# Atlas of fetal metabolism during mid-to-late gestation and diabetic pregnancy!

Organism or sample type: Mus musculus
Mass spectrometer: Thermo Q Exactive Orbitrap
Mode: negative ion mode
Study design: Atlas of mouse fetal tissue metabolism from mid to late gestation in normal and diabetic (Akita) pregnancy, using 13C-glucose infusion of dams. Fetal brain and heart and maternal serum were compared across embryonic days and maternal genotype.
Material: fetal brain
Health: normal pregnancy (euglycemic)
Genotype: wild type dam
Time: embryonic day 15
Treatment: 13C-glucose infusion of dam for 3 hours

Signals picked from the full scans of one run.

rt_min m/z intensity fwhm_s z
8.02 357.1535 5.4e4 15 -
8.02 382.0993 4.6e4 18 -
8.02 130.0893 2.0e4 12 -
8.07 357.1058 1.9e5 18 -
8.07 183.0302 9.9e4 33 -
8.07 142.0496 9.5e4 34 -
8.07 272.0533 6.6e4 21 -
8.07 116.0055 6.2e4 30 -
8.07 133.0731 3.7e4 12 -
8.07 213.0157 3.7e4 18 -
8.07 117.0089 3.0e4 15 -
8.07 269.0885 2.6e4 15 -
8.07 134.0768 2.5e4 12 -
8.12 166.0280 2.2e5 19 -
8.12 174.0247 1.8e5 15 -
8.12 174.0568 1.5e5 15 -
8.12 182.9546 9.2e4 39 -
8.12 304.0779 7.2e4 27 -
8.12 301.0645 5.6e4 12 -
8.12 392.0952 4.2e4 19 -
8.12 182.0419 3.8e4 15 -
8.12 303.0712 2.9e4 12 -
8.12 296.0813 2.9e4 18 -
8.12 157.0602 2.6e4 15 -
8.12 182.9796 2.3e4 53 -
8.18 131.0335 1.2e5 25 -
8.18 154.0109 9.0e4 21 -
8.18 196.0214 8.8e4 21 -
8.18 287.0491 7.9e4 13 -
8.18 397.1287 7.7e4 25 -
8.18 329.0596 6.8e4 13 -
8.18 283.0973 6.4e4 18 -
8.18 236.0766 6.4e4 18 -
8.18 374.0848 5.7e4 24 -
8.18 401.0146 5.2e4 18 -
8.18 116.0452 4.8e4 19 -
8.18 185.0267 4.5e4 155 -
8.18 243.0977 4.2e4 18 -
8.18 132.0080 3.6e4 15 -
8.18 184.9338 3.3e4 22 -
8.18 247.0385 3.0e4 15 -
8.18 326.1096 3.0e4 15 -
8.22 159.0284 1.6e5 21 -
8.22 162.0394 1.2e5 25 -
8.22 306.0498 7.9e4 19 -
8.22 307.0532 7.0e4 15 -
8.22 354.0714 6.1e4 19 -
8.22 620.1363 4.8e4 12 -
8.22 128.9795 4.4e4 22 -
8.22 670.1641 3.5e4 12 -
8.22 129.0010 3.4e4 15 -
8.22 304.0604 3.0e4 19 -
8.22 426.1607 2.8e4 12 -
8.22 155.0143 2.8e4 12 -
8.28 274.1039 1.9e5 19 1
8.28 304.0434 1.6e5 15 -
8.28 558.0625 1.5e5 19 1
8.28 162.0217 1.4e5 19 -
8.28 206.0118 1.1e5 22 -
8.28 349.0636 9.7e4 15 -
8.28 191.0468 8.5e4 19 -
8.28 190.9479 7.8e4 31 -
8.28 549.0988 6.8e4 19 -
8.28 348.0597 4.5e4 16 -
8.28 165.0318 4.2e4 19 -
8.28 191.0911 3.6e4 25 -
8.28 129.0339 3.5e4 28 -
8.28 208.0454 3.4e4 37 -
8.28 209.0618 3.3e4 12 -
8.28 208.9499 3.2e4 22 -
8.28 144.0288 2.8e4 22 -
8.28 191.0546 2.4e4 22 -
8.28 112.0099 2.4e4 25 -
8.28 143.0698 2.4e4 43 -
8.33 280.1031 2.2e5 22 1
8.33 229.0108 1.7e5 19 -
8.33 409.0420 1.1e5 19 -
8.33 343.0189 1.1e5 16 -
8.33 203.0662 1.1e5 19 -
8.33 355.0510 7.5e4 22 -
8.33 337.0405 7.2e4 25 -
8.33 192.9871 6.6e4 16 -
8.33 341.1080 5.9e4 34 -
8.33 372.9698 5.2e4 22 -
8.33 248.9830 4.9e4 16 -
8.33 260.0227 4.7e4 25 -
8.33 346.0294 4.7e4 13 -
8.33 194.0115 4.6e4 19 -
8.33 364.9840 4.6e4 22 -
8.33 382.9946 4.6e4 22 -
8.33 391.0319 3.7e4 16 -
8.33 226.0291 3.2e4 19 -
8.33 498.0749 3.1e4 13 -
8.33 152.9792 2.8e4 16 -
8.33 237.0906 2.0e4 31 -
8.33 389.9843 1.9e4 15 -
8.38 366.0425 1.9e5 19 -
8.38 427.0523 1.5e5 19 -
8.38 99.0073 1.4e5 47 -
8.38 182.9348 1.2e5 52 -
8.38 224.0225 1.2e5 22 -
8.38 495.0408 1.0e5 15 -
8.38 190.9896 9.4e4 25 -
8.38 390.9804 8.4e4 25 -
8.38 229.0822 7.8e4 22 -
8.38 129.0372 6.8e4 31 -
8.38 147.0087 6.8e4 31 -
8.38 172.9569 5.6e4 98 -
8.38 147.0226 4.8e4 25 -
8.38 294.9926 4.4e4 25 -
8.38 208.9963 3.9e4 19 -
8.38 225.0259 3.9e4 19 -
8.38 94.9691 3.0e4 53 -
8.38 151.9910 2.9e4 22 -
8.38 312.0072 2.6e4 16 -
8.44 258.0377 2.2e5 25 -
8.44 326.0377 1.6e5 19 -
8.44 232.0096 1.0e5 16 -
8.44 328.0445 9.9e4 19 1
8.44 327.0410 9.1e4 22 -
8.44 302.9954 8.8e4 22 -
8.44 313.0033 7.9e4 31 -
8.44 345.0096 6.0e4 15 -
8.44 144.0050 4.8e4 25 -
8.44 280.0219 4.5e4 16 -
8.44 160.0237 4.4e4 47 -
8.44 401.0048 4.3e4 19 -
8.44 531.0489 3.7e4 13 -
8.44 129.0570 3.4e4 37 -
8.44 248.0404 3.1e4 19 -
8.44 417.0515 3.0e4 16 -
8.44 399.0409 3.0e4 13 -
8.44 317.1101 2.8e4 25 -
8.44 302.9787 1.9e4 25 -
8.49 253.0129 1.9e5 16 -
8.49 171.0399 1.9e5 19 -
8.49 637.0566 1.9e5 13 -
8.49 448.0030 1.5e5 16 -
8.49 628.0550 1.3e5 16 1
8.49 379.0275 9.6e4 16 -
8.49 189.0505 8.8e4 19 -
8.49 426.2526 7.6e4 22 -
8.49 750.0565 7.6e4 13 -
8.49 305.5428 7.4e4 22 -
8.49 817.1089 7.2e4 13 -
8.49 279.0350 7.1e4 19 -
8.49 147.0755 6.9e4 37 -
8.49 111.0185 5.9e4 19 -
8.49 120.9794 5.8e4 19 -
8.49 362.0310 5.6e4 19 -
8.49 211.0245 3.5e4 13 -
8.49 207.0502 2.9e4 13 -
8.49 365.0514 2.1e4 25 -
8.49 79.9555 2.0e4 50 -
8.49 281.2671 1.6e4 25 -
8.54 166.0132 2.0e5 25 -
8.54 430.0344 1.4e5 19 -
8.54 431.0376 1.3e5 22 -
8.54 212.5064 1.1e5 22 -
8.54 73.0281 1.1e5 28 -
8.54 253.0493 1.0e5 28 -
8.54 400.0544 1.0e5 22 -
8.54 853.0495 1.0e5 12 -
8.54 361.0170 1.0e5 16 -
8.54 168.9896 9.4e4 15 -
8.54 447.9895 7.9e4 22 -
8.54 96.9758 7.9e4 83 -
8.54 503.9983 7.5e4 22 -
8.54 146.9809 6.3e4 40 -
8.54 514.0522 5.3e4 16 -
8.54 305.0409 5.0e4 12 -
8.54 184.9668 4.5e4 44 -
8.54 117.0514 4.4e4 28 -
8.54 616.1484 4.2e4 15 -
8.54 117.0038 3.5e4 15 -
8.54 106.5058 3.1e4 19 -
8.54 191.9962 3.0e4 19 -
8.54 210.0610 2.7e4 12 -
8.54 339.0563 2.3e4 16 -
8.54 86.0233 1.5e4 28 -
8.59 351.0466 1.4e5 16 -
8.59 464.0463 1.4e5 16 -
8.59 290.9670 1.3e5 22 -
8.59 150.0386 8.8e4 19 -
8.59 589.0234 6.8e4 12 -
8.59 202.0711 6.6e4 28 -
8.59 286.0325 5.5e4 19 -
8.59 730.0398 4.3e4 13 -
8.59 425.7819 4.0e4 22 -
8.59 74.0314 3.8e4 15 -
8.59 151.0419 3.8e4 19 -
8.59 404.0589 3.5e4 12 -
8.59 131.0246 3.4e4 22 -
8.59 425.9823 3.0e4 12 -
8.59 100.0106 2.7e4 25 -
8.59 134.9597 2.7e4 50 -
8.59 171.9994 2.2e4 12 -
8.59 129.9988 1.8e4 28 -
8.59 336.0389 1.8e4 16 -
8.59 159.0650 1.8e4 37 -
8.64 140.0556 2.4e5 16 -
8.64 567.0394 2.1e5 19 1
8.64 708.0586 1.7e5 16 -
8.64 398.1292 1.5e5 22 1
8.64 140.0034 1.2e5 19 -
8.64 182.9546 1.0e5 78 -
8.64 849.0776 9.7e4 16 -
8.64 146.0267 8.4e4 28 -
8.64 140.0017 6.3e4 19 -
8.64 192.0126 5.7e4 25 -
8.64 139.9978 5.6e4 16 -
8.64 492.0654 5.2e4 13 -
8.64 247.0645 5.2e4 25 -
8.64 888.1103 4.2e4 13 -
8.64 248.0679 4.1e4 22 -
8.64 332.0381 3.5e4 16 -
8.64 464.0957 3.5e4 13 -
8.64 871.0583 3.1e4 13 -
8.64 308.0617 3.0e4 16 -
8.64 172.0239 3.0e4 34 -
8.64 350.0485 2.9e4 19 -
8.64 94.9894 2.6e4 40 -
8.64 236.0766 2.6e4 16 -
8.69 140.0333 1.0e5 22 -
8.69 233.0771 1.0e5 28 -
8.69 467.0896 8.6e4 19 -
8.69 139.9876 7.6e4 22 -
8.69 323.0767 6.9e4 22 -
8.69 147.0249 5.9e4 25 -
8.69 112.9596 5.2e4 314 -
8.69 990.0961 4.6e4 13 -
8.69 195.9682 4.6e4 22 -
8.69 331.0361 4.1e4 16 -
8.69 94.9910 4.1e4 113 -
8.69 179.9904 4.1e4 16 -
8.69 158.0809 2.0e4 28 -
8.75 444.0307 2.2e5 16 -
8.75 845.1056 2.1e5 12 -
8.75 141.0075 1.5e5 22 -
8.75 190.0345 1.3e5 22 -
8.75 219.9771 1.3e5 25 -
8.75 340.9965 1.3e5 16 -
8.75 167.9959 1.2e5 19 -
8.75 217.9880 1.2e5 19 -
8.75 351.0986 1.1e5 22 -
8.75 585.0502 9.8e4 13 -
8.75 260.0881 8.7e4 22 -
8.75 223.9931 7.7e4 22 -
8.75 295.0805 7.1e4 16 -
8.75 180.0032 7.0e4 22 -
8.75 179.9962 5.2e4 25 -
8.75 488.0572 4.3e4 12 -
8.75 276.0830 4.1e4 16 -
8.75 317.1457 3.2e4 12 -
8.75 78.9761 3.0e4 35 -
8.75 95.9599 2.4e4 12 -
8.75 248.0769 2.3e4 16 -
8.75 318.9859 2.3e4 12 -
8.75 246.9608 2.2e4 47 -
8.75 220.1458 2.0e4 19 -
8.80 103.0297 1.6e5 16 -
8.80 219.0612 1.2e5 16 -
8.80 149.0263 1.1e5 16 -
8.80 182.8958 9.5e4 28 -
8.80 163.0235 9.0e4 44 -
8.80 407.1062 7.5e4 13 -
8.80 303.0939 7.1e4 16 -
8.80 246.0722 5.5e4 19 -
8.80 201.0507 4.7e4 16 -
8.80 140.0211 4.5e4 19 -
8.80 231.0266 3.5e4 16 -
8.80 184.9533 2.3e4 47 -
8.80 246.0248 2.1e4 25 -
8.80 105.9345 2.0e4 47 -
8.85 379.0067 2.4e5 13 -
8.85 266.0875 2.2e5 19 -
8.85 259.9699 1.4e5 16 -
8.85 297.9547 1.2e5 13 -
8.85 221.0591 1.2e5 19 -
8.85 240.0175 5.6e4 25 -
8.85 161.0076 5.2e4 44 -
8.85 274.1402 4.5e4 22 -
8.85 463.0625 4.2e4 13 -
8.85 252.0383 4.1e4 35 -
8.90 523.9973 1.7e5 22 1
8.90 574.9599 1.4e5 10 -
8.90 287.9942 1.3e5 16 -
8.90 229.0109 1.2e5 22 -
8.90 476.9833 9.3e4 13 -
8.90 283.0232 8.0e4 13 -
8.90 364.0643 7.1e4 13 -
8.90 217.0455 6.5e4 16 -
8.90 291.0117 6.5e4 13 -
8.90 284.0075 5.8e4 16 -
8.90 210.0069 3.4e4 22 -
8.96 96.9935 2.4e5 25 -
8.96 672.9366 1.5e5 13 -
8.96 103.0022 1.2e5 25 -
8.96 357.9466 1.1e5 25 -
8.96 420.0204 1.1e5 13 -
8.96 455.9234 9.8e4 22 -
8.96 203.0662 7.4e4 22 -
8.96 326.9876 6.6e4 16 -
8.96 553.9000 5.5e4 22 -
8.96 555.8632 5.1e4 16 -
8.96 395.9996 5.0e4 13 -
8.96 96.9621 4.1e4 28 -
8.96 145.0604 3.9e4 47 -
8.96 152.9257 3.9e4 48 -
8.96 253.9969 3.8e4 19 -
8.96 139.0056 3.4e4 25 -
8.96 194.9957 3.3e4 22 -
9.01 531.9177 2.2e5 19 -
9.01 96.9572 1.7e5 41 -
9.01 387.1164 1.4e5 19 -
9.01 194.9147 1.3e5 19 -
9.01 71.0123 1.2e5 9 -
9.01 118.9501 1.1e5 45 -
9.01 122.9055 1.1e5 22 -
9.01 629.8944 1.0e5 16 -
9.01 320.0743 8.1e4 25 -
9.01 262.0021 8.0e4 19 -
9.01 196.8936 8.0e4 22 -
9.01 96.9640 7.4e4 25 -
9.01 136.9607 5.3e4 45 -
9.01 318.8598 5.3e4 19 -
9.01 293.0574 5.3e4 16 -
9.01 651.8771 4.3e4 22 -
9.01 208.0274 3.3e4 19 -
9.01 621.9739 2.6e4 13 -
9.06 158.9240 2.3e5 19 -
9.06 96.9782 1.9e5 16 -
9.06 178.9924 1.7e5 16 -
9.06 432.8552 1.6e5 19 -
9.06 96.9717 1.4e5 25 -
9.06 280.0125 1.4e5 25 -
9.06 238.8935 1.4e5 22 -
9.06 220.8828 1.3e5 22 -
9.06 179.0803 1.3e5 16 -
9.06 179.0275 9.5e4 16 -
9.06 133.9984 8.7e4 29 -
9.06 178.9389 8.3e4 19 -
9.06 398.8848 7.1e4 16 -
9.06 336.8697 6.6e4 19 -
9.06 738.9822 6.6e4 16 -
9.06 96.9815 6.4e4 25 -
9.06 96.9726 5.8e4 22 -
9.06 125.0229 5.0e4 22 -
9.06 496.8617 4.9e4 16 -
9.06 392.9037 4.2e4 16 -
9.06 586.8522 4.0e4 13 -
9.06 314.9923 3.9e4 16 -
9.06 180.9509 3.6e4 41 -
9.06 325.1834 3.0e4 29 -
9.06 409.1443 2.7e4 16 -
9.06 78.9389 2.7e4 35 -
9.11 222.0609 2.4e5 19 -
9.11 133.0169 2.1e5 25 -
9.11 118.0122 2.1e5 13 -
9.11 362.0121 2.0e5 16 -
9.11 231.9936 2.0e5 22 -
9.11 320.0661 1.8e5 16 -
9.11 132.9913 1.8e5 22 -
9.11 454.9751 1.6e5 19 1
9.11 133.9757 1.5e5 25 -
9.11 134.0325 1.5e5 22 -
9.11 232.9971 1.5e5 19 1
9.11 105.0178 1.4e5 29 -
9.11 239.9795 1.4e5 12 -
9.11 510.8585 1.4e5 22 -
9.11 133.0058 1.3e5 19 -
9.11 137.0237 1.3e5 19 -
9.11 262.0318 1.3e5 25 -
9.11 135.9436 1.3e5 25 -
9.11 134.0215 1.3e5 19 -
9.11 560.1386 1.3e5 19 -
9.11 132.9935 1.2e5 19 -
9.11 135.0360 1.2e5 22 -
9.11 543.0285 1.1e5 19 -
9.11 134.9778 1.1e5 25 -
9.11 134.0204 1.1e5 19 -
9.11 237.9800 1.0e5 12 -
9.11 133.0214 1.0e5 19 -
9.11 194.9528 9.9e4 22 -
9.11 360.0085 9.2e4 19 -
9.11 240.9828 8.9e4 16 -
9.11 359.1187 8.8e4 16 -
9.11 275.0282 7.3e4 16 -
9.11 641.0049 6.9e4 12 -
9.11 255.9120 6.5e4 19 -
9.11 177.0027 6.3e4 25 -
9.11 397.0784 6.2e4 19 -
9.11 133.9949 5.5e4 13 -
9.11 504.0097 5.3e4 22 -
9.11 280.0352 4.6e4 29 -
9.11 137.9391 4.6e4 25 -
9.11 330.8784 4.3e4 22 -
9.11 608.8341 4.2e4 19 -
9.11 361.0098 3.9e4 32 -
9.11 256.9168 3.7e4 16 -
